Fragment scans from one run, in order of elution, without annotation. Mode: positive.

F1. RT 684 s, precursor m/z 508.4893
1) 217.102 34
2) 270.319 55
3) 335.291 33
4) 422.204 54
5) 437.227 42
6) 441.299 76
7) 469.327 100
8) 470.341 59
9) 505.490 45
10) 506.509 39

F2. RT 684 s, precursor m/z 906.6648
1) 226.952 100
2) 265.955 18
3) 294.940 21
4) 362.928 14
5) 430.916 19
6) 498.895 18
7) 634.877 26
8) 702.868 15
9) 903.560 49
10) 904.564 27

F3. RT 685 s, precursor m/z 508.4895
1) 187.077 41
2) 256.304 52
3) 437.235 47
4) 438.238 93
5) 441.295 100
6) 442.302 53
7) 443.304 46
8) 469.325 100
9) 470.338 47
10) 506.457 56

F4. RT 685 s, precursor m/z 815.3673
1) 129.990 50
2) 151.056 46
3) 158.965 51
4) 167.108 49
5) 226.949 100
6) 308.889 47
7) 341.106 47
8) 362.916 63
9) 569.348 55
10) 813.548 64

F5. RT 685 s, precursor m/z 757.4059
1) 158.973 56
2) 226.950 97
3) 265.961 78
4) 284.815 52
5) 352.805 54
6) 430.911 61
7) 486.927 47
8) 669.847 58
9) 755.012 48
10) 755.449 100

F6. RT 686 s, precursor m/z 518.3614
1) 182.890 29
2) 270.313 50
3) 270.340 29
4) 441.291 100
5) 443.285 31
6) 453.390 29
7) 467.262 29
8) 515.397 37
9) 515.535 31
10) 516.366 47

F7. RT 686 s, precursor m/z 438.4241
1) 107.001 63
2) 186.886 63
3) 198.084 73
4) 227.123 59
5) 242.292 53
6) 295.160 58
7) 358.155 58
8) 376.164 72
9) 377.999 63
10) 436.347 100

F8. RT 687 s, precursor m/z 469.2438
1) 226.959 52
2) 265.962 65
3) 381.327 43
4) 399.393 42
5) 466.322 51
6) 466.534 85
7) 467.101 91
8) 467.263 65
9) 467.317 65
10) 467.548 100

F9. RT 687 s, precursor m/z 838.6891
1) 158.964 16
2) 226.950 100
3) 228.965 14
4) 294.937 13
5) 362.925 34
6) 430.913 16
7) 498.894 13
8) 566.888 26
9) 634.874 13
10) 702.858 17

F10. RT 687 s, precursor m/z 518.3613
1) 226.948 100
2) 381.244 56
3) 383.015 49
4) 417.292 51
5) 428.085 44
6) 441.293 68
7) 441.350 51
8) 498.459 45
9) 515.321 65
10) 516.504 59

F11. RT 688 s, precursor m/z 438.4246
1) 159.120 50
2) 186.217 59
3) 209.104 57
4) 214.246 58
5) 233.088 56
6) 242.288 100
7) 331.169 55
8) 357.172 56
9) 396.166 53
10) 435.338 47

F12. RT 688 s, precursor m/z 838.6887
1) 158.961 21
2) 226.952 100
3) 430.914 16
4) 498.900 23
5) 537.917 12
6) 566.890 53
7) 634.870 19
8) 702.857 22
9) 770.842 21
10) 771.490 13

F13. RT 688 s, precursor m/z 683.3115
1) 134.999 65
2) 158.963 100
3) 184.886 65
4) 225.061 63
5) 226.951 87
6) 362.173 58
7) 548.859 51
8) 601.422 56
9) 613.329 53
10) 613.357 93

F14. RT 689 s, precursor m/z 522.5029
1) 221.134 41
2) 256.266 56
3) 270.318 100
4) 271.320 68
5) 388.851 53
6) 455.278 45
7) 455.318 55
8) 519.468 44
9) 520.337 76
10) 520.580 84

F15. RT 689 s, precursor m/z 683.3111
1) 158.963 98
2) 209.038 45
3) 226.949 100
4) 226.997 42
5) 301.223 40
6) 375.201 41
7) 430.926 40
8) 461.909 42
9) 614.354 40
10) 681.388 83

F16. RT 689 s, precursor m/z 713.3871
1) 158.966 33
2) 205.120 22
3) 226.950 71
4) 342.854 27
5) 430.907 41
6) 508.190 24
7) 512.249 24
8) 647.561 25
9) 709.586 36
10) 711.429 100

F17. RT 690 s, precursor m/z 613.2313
1) 226.953 73
2) 284.315 47
3) 284.815 45
4) 286.992 46
5) 379.923 54
6) 480.318 49
7) 585.873 50
8) 610.369 90
9) 610.526 51
10) 611.429 100

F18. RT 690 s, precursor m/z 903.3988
1) 158.964 37
2) 226.952 100
3) 320.864 18
4) 362.930 19
5) 430.914 27
6) 455.325 15
7) 469.324 14
8) 634.877 30
9) 702.868 25
10) 770.843 24

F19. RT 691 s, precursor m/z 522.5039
1) 217.105 42
2) 269.271 39
3) 270.313 50
4) 320.867 67
5) 388.852 100
6) 455.328 54
7) 519.336 51
8) 520.473 46
9) 520.559 55
10) 520.592 88

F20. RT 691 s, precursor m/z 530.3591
1) 158.965 42
2) 166.140 31
3) 197.973 27
4) 226.955 100
5) 334.806 40
6) 417.838 31
7) 458.963 27
8) 464.406 27
9) 527.513 31
10) 528.545 45

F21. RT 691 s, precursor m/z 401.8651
1) 129.988 100
2) 132.080 71
3) 150.091 74
4) 197.974 65
5) 265.960 89
6) 283.264 41
7) 399.209 98
8) 399.273 95
9) 400.202 49
10) 400.304 56

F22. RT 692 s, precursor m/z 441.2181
1) 173.078 5
2) 186.223 6
3) 214.252 8
4) 265.963 10
5) 360.664 6
6) 438.243 16
7) 438.502 100
8) 439.241 14
9) 439.284 10
10) 439.505 90

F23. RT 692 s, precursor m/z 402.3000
1) 129.987 70
2) 150.091 66
3) 265.962 100
4) 269.042 37
5) 283.259 45
6) 314.124 38
7) 320.879 37
8) 399.304 60
9) 400.206 41
10) 400.310 35

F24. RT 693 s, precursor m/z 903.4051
1) 158.964 29
2) 226.951 100
3) 294.940 18
4) 362.932 20
5) 430.913 15
6) 498.896 14
7) 634.874 21
8) 702.863 22
9) 770.848 37
10) 838.832 19

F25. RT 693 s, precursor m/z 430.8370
1) 81.965 4
2) 149.022 6
3) 158.965 16
4) 166.096 5
5) 185.890 4
6) 200.836 5
7) 226.951 100
8) 362.925 9
9) 415.250 10
10) 429.318 16

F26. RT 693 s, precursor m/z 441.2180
1) 226.951 7
2) 318.869 6
3) 357.147 7
4) 372.169 8
5) 376.979 6
6) 438.236 13
7) 438.503 80
8) 439.237 7
9) 439.295 9
10) 439.507 100

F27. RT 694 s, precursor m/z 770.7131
1) 158.965 27
2) 226.951 100
3) 265.965 16
4) 362.923 28
5) 430.911 26
6) 498.898 26
7) 566.889 11
8) 634.870 10
9) 703.587 10
10) 767.620 18

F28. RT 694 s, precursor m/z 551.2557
1) 199.091 45
2) 226.117 27
3) 232.090 40
4) 254.285 34
5) 362.939 33
6) 465.520 30
7) 481.258 100
8) 483.289 37
9) 532.553 30
10) 548.607 35

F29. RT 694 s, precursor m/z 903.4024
1) 158.962 24
2) 226.950 100
3) 294.936 18
4) 355.899 14
5) 362.930 16
6) 430.911 18
7) 456.854 13
8) 634.877 22
9) 770.838 15
10) 838.849 14

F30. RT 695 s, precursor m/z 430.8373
1) 158.964 14
2) 226.952 100
3) 320.862 5
4) 362.923 6
5) 363.933 5
6) 415.253 8
7) 429.174 7
8) 429.234 5
9) 429.284 6
10) 429.322 16

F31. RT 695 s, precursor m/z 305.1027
1) 172.071 32
2) 226.949 25
3) 227.141 24
4) 303.112 100

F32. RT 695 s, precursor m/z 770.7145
1) 158.964 27
2) 226.950 100
3) 362.929 36
4) 430.913 60
5) 469.912 17
6) 498.898 36
7) 499.908 24
8) 566.890 23
9) 634.870 19
10) 634.900 25

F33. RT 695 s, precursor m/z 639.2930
1) 122.101 59
2) 155.064 37
3) 226.957 55
4) 227.961 35
5) 265.964 81
6) 362.937 38
7) 413.245 39
8) 430.923 49
9) 569.318 100
10) 570.311 41

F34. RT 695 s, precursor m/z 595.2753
1) 176.147 28
2) 187.096 24
3) 226.952 56
4) 362.932 35
5) 388.845 32
6) 509.282 22
7) 525.285 100
8) 526.288 52
9) 538.588 26
10) 593.543 38

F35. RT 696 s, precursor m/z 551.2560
1) 144.094 55
2) 215.094 65
3) 226.952 55
4) 254.282 59
5) 282.322 51
6) 425.804 51
7) 481.264 100
8) 482.265 99
9) 548.592 55
10) 549.415 64

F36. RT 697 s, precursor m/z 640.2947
1) 226.951 100
2) 250.105 47
3) 265.963 50
4) 283.265 47
5) 336.925 50
6) 401.933 45
7) 554.291 46
8) 569.304 60
9) 571.311 48
10) 638.414 59

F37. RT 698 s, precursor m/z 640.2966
1) 122.096 69
2) 191.124 63
3) 218.938 69
4) 283.256 100
5) 362.918 67
6) 375.199 73
7) 469.931 71
8) 569.321 74
9) 637.483 83
10) 637.960 81

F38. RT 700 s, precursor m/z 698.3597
1) 150.128 11
2) 158.964 30
3) 226.951 100
4) 294.942 14
5) 311.293 17
6) 362.924 14
7) 430.912 36
8) 498.899 23
9) 563.446 12
10) 566.893 28

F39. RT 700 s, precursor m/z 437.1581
1) 184.887 80
2) 226.951 51
3) 252.870 65
4) 296.329 67
5) 320.866 100
6) 337.825 55
7) 371.199 48
8) 434.290 86
9) 435.218 84
10) 435.279 67

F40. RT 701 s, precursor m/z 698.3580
1) 158.966 23
2) 226.951 100
3) 311.290 14
4) 362.925 34
5) 430.916 45
6) 495.281 15
7) 498.902 17
8) 566.901 23
9) 696.445 14
10) 696.505 12

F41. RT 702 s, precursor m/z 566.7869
1) 158.964 15
2) 184.887 8
3) 226.952 90
4) 227.958 12
5) 240.268 7
6) 294.938 18
7) 362.928 100
8) 430.912 52
9) 498.891 8
10) 523.559 13

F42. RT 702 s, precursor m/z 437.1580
1) 107.090 56
2) 219.908 55
3) 252.891 53
4) 272.057 64
5) 320.865 79
6) 371.159 100
7) 393.210 60
8) 397.903 64
9) 434.285 56
10) 435.134 56

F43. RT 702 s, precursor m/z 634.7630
1) 158.964 28
2) 197.980 9
3) 226.951 100
4) 265.956 11
5) 362.926 40
6) 430.911 78
7) 431.906 9
8) 498.898 16
9) 566.891 14
10) 569.313 13

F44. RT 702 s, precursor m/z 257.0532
1) 87.076 74
2) 113.843 71
3) 187.047 100
4) 189.088 63
5) 190.168 78
6) 240.157 69
7) 255.074 71
8) 255.157 96

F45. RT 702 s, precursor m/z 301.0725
1) 178.109 76
2) 206.974 100
3) 252.880 53
4) 254.276 88
5) 257.100 96
6) 258.282 82
7) 299.097 96
8) 299.187 63

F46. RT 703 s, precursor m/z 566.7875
1) 158.963 30
2) 226.951 62
3) 291.225 11
4) 294.940 35
5) 362.926 100
6) 430.911 58
7) 493.580 11
8) 515.239 11
9) 564.373 18
10) 565.281 16

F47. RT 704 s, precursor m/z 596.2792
1) 158.964 48
2) 226.953 53
3) 362.923 38
4) 430.912 36
5) 492.539 39
6) 525.280 62
7) 538.588 38
8) 593.360 33
9) 594.523 100
10) 594.649 44

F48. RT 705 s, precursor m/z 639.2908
1) 90.978 54
2) 122.095 47
3) 226.953 61
4) 265.964 53
5) 271.149 54
6) 283.262 64
7) 569.316 93
8) 604.391 54
9) 637.388 100
10) 637.500 73

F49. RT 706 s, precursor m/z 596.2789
1) 226.951 100
2) 362.930 43
3) 430.913 41
4) 492.537 37
5) 525.286 38
6) 526.289 37
7) 540.589 32
8) 593.361 42
9) 594.523 59
10) 594.652 28

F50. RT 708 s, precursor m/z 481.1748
1) 158.962 51
2) 242.284 48
3) 256.268 52
4) 315.156 53
5) 409.255 54
6) 413.261 55
7) 417.383 59
8) 441.298 100
9) 442.296 66
10) 479.244 60

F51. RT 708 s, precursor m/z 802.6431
1) 158.963 18
2) 226.949 100
3) 362.924 31
4) 430.912 18
5) 498.897 14
6) 566.881 22
7) 634.875 14
8) 798.725 15
9) 799.495 25
10) 799.639 17

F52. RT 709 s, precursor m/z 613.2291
1) 226.949 91
2) 266.997 100
3) 269.000 59
4) 282.310 59
5) 285.010 57
6) 355.069 77
7) 477.421 93
8) 548.467 60
9) 610.395 80
10) 611.417 79

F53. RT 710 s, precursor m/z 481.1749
1) 226.952 31
2) 228.273 35
3) 254.283 64
4) 313.151 34
5) 413.261 36
6) 439.526 34
7) 441.294 100
8) 443.306 34
9) 478.781 42
10) 479.247 36

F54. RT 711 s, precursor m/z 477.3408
1) 136.002 80
2) 171.041 100
3) 189.085 83
4) 226.952 80
5) 242.922 86
6) 244.998 88
7) 293.174 85
8) 309.146 93
9) 417.801 95
10) 474.333 88

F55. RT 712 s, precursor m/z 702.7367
1) 158.962 39
2) 226.951 85
3) 362.926 40
4) 430.913 100
5) 431.910 11
6) 498.899 44
7) 499.903 12
8) 566.889 31
9) 698.982 15
10) 699.459 11

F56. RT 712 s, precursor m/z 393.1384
1) 129.987 47
2) 149.023 38
3) 170.018 39
4) 226.948 100
5) 254.979 47
6) 315.148 41
7) 323.115 37
8) 349.181 36
9) 377.165 36
10) 391.203 36

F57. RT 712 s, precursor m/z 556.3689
1) 379.914 84
2) 420.888 97
3) 492.198 91
4) 508.545 100
5) 509.543 72
6) 538.466 72
7) 553.879 69
8) 553.912 75
9) 554.361 75
10) 554.574 99

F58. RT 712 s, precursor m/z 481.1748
1) 226.955 49
2) 242.280 18
3) 256.264 19
4) 284.281 19
5) 347.172 26
6) 358.046 22
7) 441.295 100
8) 441.351 20
9) 478.323 18
10) 479.233 19

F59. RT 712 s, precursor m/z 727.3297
1) 158.962 73
2) 159.966 64
3) 226.951 100
4) 252.880 69
5) 253.069 56
6) 320.860 68
7) 362.922 67
8) 527.422 63
9) 556.461 78
10) 685.440 67

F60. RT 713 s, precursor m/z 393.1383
1) 158.964 59
2) 167.034 45
3) 195.124 49
4) 226.949 100
5) 257.081 34
6) 326.066 50
7) 390.265 49
8) 391.109 38
9) 391.219 35
10) 391.319 36

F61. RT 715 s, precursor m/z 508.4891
1) 226.958 51
2) 256.267 54
3) 265.964 57
4) 270.313 51
5) 430.486 60
6) 437.240 57
7) 438.228 55
8) 441.299 100
9) 469.329 99
10) 505.307 78

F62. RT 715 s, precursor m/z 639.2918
1) 226.954 50
2) 252.061 41
3) 265.964 100
4) 268.974 46
5) 288.089 42
6) 371.160 68
7) 568.442 42
8) 569.314 64
9) 570.312 46
10) 607.408 46

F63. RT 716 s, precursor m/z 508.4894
1) 155.068 38
2) 218.921 29
3) 284.304 30
4) 437.234 34
5) 438.237 31
6) 441.296 100
7) 451.507 31
8) 469.325 43
9) 492.260 35
10) 506.563 36

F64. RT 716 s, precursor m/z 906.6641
1) 226.950 100
2) 265.963 17
3) 362.928 18
4) 430.909 18
5) 498.896 13
6) 566.889 20
7) 702.865 16
8) 770.846 17
9) 903.569 27
10) 904.559 23

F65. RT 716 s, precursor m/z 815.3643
1) 129.988 46
2) 158.967 35
3) 226.952 100
4) 265.960 65
5) 379.907 45
6) 447.897 46
7) 557.450 35
8) 577.938 36
9) 812.487 41
10) 812.675 38

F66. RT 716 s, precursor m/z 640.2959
1) 226.949 42
2) 255.248 40
3) 265.957 50
4) 283.259 100
5) 475.563 51
6) 490.390 44
7) 554.367 40
8) 569.314 77
9) 638.216 40
10) 638.396 50

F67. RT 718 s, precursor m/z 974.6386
1) 158.963 14
2) 226.951 100
3) 294.940 25
4) 362.928 20
5) 430.913 12
6) 566.889 12
7) 702.861 27
8) 770.849 20
9) 838.826 17
10) 906.812 11

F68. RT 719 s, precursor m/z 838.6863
1) 226.951 100
2) 227.962 6
3) 362.926 13
4) 430.917 7
5) 431.926 6
6) 498.898 13
7) 566.888 22
8) 634.873 9
9) 702.863 11
10) 771.489 11

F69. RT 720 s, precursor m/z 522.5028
1) 226.949 19
2) 262.251 49
3) 263.258 22
4) 270.313 46
5) 282.315 22
6) 320.862 19
7) 455.311 25
8) 504.481 100
9) 505.483 31
10) 520.582 60

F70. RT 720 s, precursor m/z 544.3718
1) 236.131 46
2) 243.941 76
3) 380.252 49
4) 407.104 54
5) 458.942 73
6) 481.255 100
7) 491.320 50
8) 512.322 50
9) 525.933 57
10) 542.437 57

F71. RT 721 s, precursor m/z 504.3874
1) 95.062 55
2) 155.067 53
3) 158.965 82
4) 271.795 57
5) 300.989 53
6) 315.188 53
7) 359.215 53
8) 417.249 68
9) 428.293 56
10) 437.238 100

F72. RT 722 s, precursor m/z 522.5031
1) 145.025 38
2) 184.890 52
3) 270.315 100
4) 363.205 38
5) 455.325 36
6) 504.481 61
7) 505.502 50
8) 519.382 54
9) 520.333 38
10) 520.581 68

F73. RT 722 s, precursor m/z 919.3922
1) 226.951 92
2) 362.927 66
3) 492.248 62
4) 506.263 59
5) 519.268 71
6) 563.265 95
7) 578.293 57
8) 604.261 100
9) 651.278 70
10) 901.543 83

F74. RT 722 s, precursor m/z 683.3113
1) 226.219 54
2) 226.917 66
3) 226.952 85
4) 256.966 52
5) 381.118 48
6) 545.473 58
7) 557.314 64
8) 613.345 100
9) 635.366 73
10) 680.539 79

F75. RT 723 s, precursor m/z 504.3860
1) 122.077 50
2) 184.885 69
3) 232.970 50
4) 256.261 58
5) 284.289 58
6) 357.143 48
7) 437.236 100
8) 452.789 62
9) 458.187 59
10) 459.295 49

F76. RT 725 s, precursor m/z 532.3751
1) 158.868 46
2) 172.015 33
3) 226.813 68
4) 243.797 29
5) 362.943 34
6) 471.525 29
7) 529.015 32
8) 529.235 31
9) 529.493 61
10) 530.206 100

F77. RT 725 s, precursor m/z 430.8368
1) 129.905 6
2) 158.869 23
3) 226.815 100
4) 228.818 7
5) 393.020 8
6) 408.782 8
7) 428.059 7
8) 428.910 9
9) 429.026 11
10) 429.061 7

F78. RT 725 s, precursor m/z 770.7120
1) 158.867 40
2) 226.814 100
3) 294.756 16
4) 362.705 30
5) 430.651 58
6) 498.602 50
7) 566.549 20
8) 634.494 20
9) 700.969 19
10) 767.009 17

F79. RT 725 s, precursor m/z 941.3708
1) 158.866 54
2) 226.814 100
3) 362.710 58
4) 430.651 76
5) 494.267 42
6) 498.906 69
7) 557.882 81
8) 558.889 62
9) 584.893 46
10) 626.887 47

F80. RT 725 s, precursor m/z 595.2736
1) 158.866 91
2) 226.815 88
3) 252.721 90
4) 362.709 81
5) 492.265 91
6) 507.520 53
7) 524.967 100
8) 525.977 96
9) 532.145 60
10) 592.267 59

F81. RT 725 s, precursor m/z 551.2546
1) 129.914 21
2) 146.896 19
3) 264.113 17
4) 480.974 46
5) 508.241 100
6) 509.240 76
7) 519.998 18
8) 547.999 20
9) 548.120 18
10) 548.249 22

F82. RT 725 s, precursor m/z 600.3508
1) 129.913 11
2) 158.871 10
3) 226.815 25
4) 362.708 25
5) 530.008 12
6) 532.149 100
7) 533.155 47
8) 534.148 12
9) 596.963 16
10) 597.019 15

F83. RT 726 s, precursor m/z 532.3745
1) 158.867 35
2) 226.815 100
3) 227.817 27
4) 228.816 18
5) 440.798 16
6) 528.994 26
7) 529.049 17
8) 529.497 28
9) 530.007 16
10) 530.207 95

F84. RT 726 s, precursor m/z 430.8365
1) 90.927 7
2) 158.869 31
3) 226.814 100
4) 227.815 7
5) 230.864 8
6) 314.916 8
7) 362.706 9
8) 427.975 16
9) 429.014 10
10) 429.056 35

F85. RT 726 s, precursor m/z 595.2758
1) 120.914 35
2) 158.868 52
3) 226.813 100
4) 242.974 32
5) 254.130 39
6) 362.708 32
7) 468.972 50
8) 492.241 31
9) 524.974 60
10) 532.148 45

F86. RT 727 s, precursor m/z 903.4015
1) 197.856 18
2) 226.814 100
3) 324.826 15
4) 362.703 14
5) 430.655 49
6) 498.606 26
7) 566.544 13
8) 634.498 32
9) 702.451 13
10) 770.384 20

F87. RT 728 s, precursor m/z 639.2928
1) 122.026 45
2) 132.913 44
3) 227.059 42
4) 283.128 48
5) 363.717 51
6) 474.661 44
7) 568.972 100
8) 569.971 62
9) 602.028 54
10) 636.059 52

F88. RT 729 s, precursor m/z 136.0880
1) 92.997 10
2) 106.002 14
3) 107.006 49
4) 117.991 13
5) 120.006 19
6) 121.016 100
7) 122.018 12

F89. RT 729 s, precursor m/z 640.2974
1) 226.811 68
2) 265.803 68
3) 304.796 64
4) 379.682 49
5) 436.689 47
6) 498.987 59
7) 568.958 73
8) 569.978 100
9) 636.999 55
10) 638.307 51

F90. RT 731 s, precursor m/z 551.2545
1) 143.993 18
2) 185.975 20
3) 282.149 20
4) 345.807 18
5) 477.478 19
6) 480.970 35
7) 481.975 29
8) 508.234 100
9) 509.238 45
10) 548.239 25

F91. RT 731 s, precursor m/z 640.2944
1) 200.828 70
2) 283.088 75
3) 284.103 57
4) 401.692 66
5) 497.020 58
6) 552.956 65
7) 568.979 100
8) 569.966 81
9) 572.937 57
10) 636.978 72

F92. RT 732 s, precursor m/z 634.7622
1) 158.868 33
2) 226.815 77
3) 227.821 10
4) 294.759 13
5) 362.708 100
6) 363.707 10
7) 430.652 72
8) 498.601 13
9) 568.974 13
10) 633.055 11

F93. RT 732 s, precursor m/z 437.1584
1) 185.787 100
2) 214.115 55
3) 236.836 55
4) 300.817 63
5) 312.108 58
6) 355.948 66
7) 369.661 70
8) 394.058 62
9) 404.497 67
10) 434.944 74

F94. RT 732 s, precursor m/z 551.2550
1) 170.959 30
2) 210.988 21
3) 480.967 54
4) 492.252 23
5) 508.236 100
6) 509.247 28
7) 540.526 22
8) 548.875 27
9) 549.008 34
10) 549.262 22

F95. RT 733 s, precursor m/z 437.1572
1) 198.975 36
2) 214.132 46
3) 252.857 38
4) 253.722 37
5) 286.998 45
6) 300.952 38
7) 320.669 53
8) 367.012 42
9) 434.029 100
10) 434.958 40

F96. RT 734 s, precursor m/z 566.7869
1) 158.869 43
2) 160.869 12
3) 226.813 100
4) 294.762 35
5) 295.765 13
6) 362.707 90
7) 430.651 48
8) 520.258 13
9) 563.007 14
10) 564.990 19

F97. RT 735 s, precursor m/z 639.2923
1) 158.884 67
2) 226.812 96
3) 232.838 59
4) 568.968 63
5) 569.961 100
6) 589.232 58
7) 619.431 72
8) 635.976 63
9) 636.900 57
10) 636.965 62

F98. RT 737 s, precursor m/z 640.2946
1) 158.865 70
2) 190.995 55
3) 282.163 62
4) 301.026 81
5) 568.968 100
6) 569.961 86
7) 570.158 68
8) 570.641 60
9) 598.418 60
10) 638.308 61

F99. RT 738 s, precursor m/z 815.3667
1) 150.038 52
2) 158.864 31
3) 226.815 100
4) 229.011 33
5) 244.794 39
6) 271.814 33
7) 540.567 33
8) 570.990 33
9) 586.097 32
10) 811.184 94

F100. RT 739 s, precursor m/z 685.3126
1) 94.011 8
2) 146.978 9
3) 158.868 10
4) 226.816 18
5) 362.708 10
6) 496.981 9
7) 628.378 8
8) 665.045 9
9) 680.985 11
10) 683.023 100

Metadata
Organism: Cyanobacteria
MS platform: maXis
Study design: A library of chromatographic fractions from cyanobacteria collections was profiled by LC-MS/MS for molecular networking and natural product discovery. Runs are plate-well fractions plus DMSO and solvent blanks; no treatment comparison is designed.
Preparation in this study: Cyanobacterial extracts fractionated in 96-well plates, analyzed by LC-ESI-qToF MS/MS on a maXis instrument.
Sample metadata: method: LC-ESI-qToF MS/MS, maXis
Data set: Cyanobacteria
MassIVE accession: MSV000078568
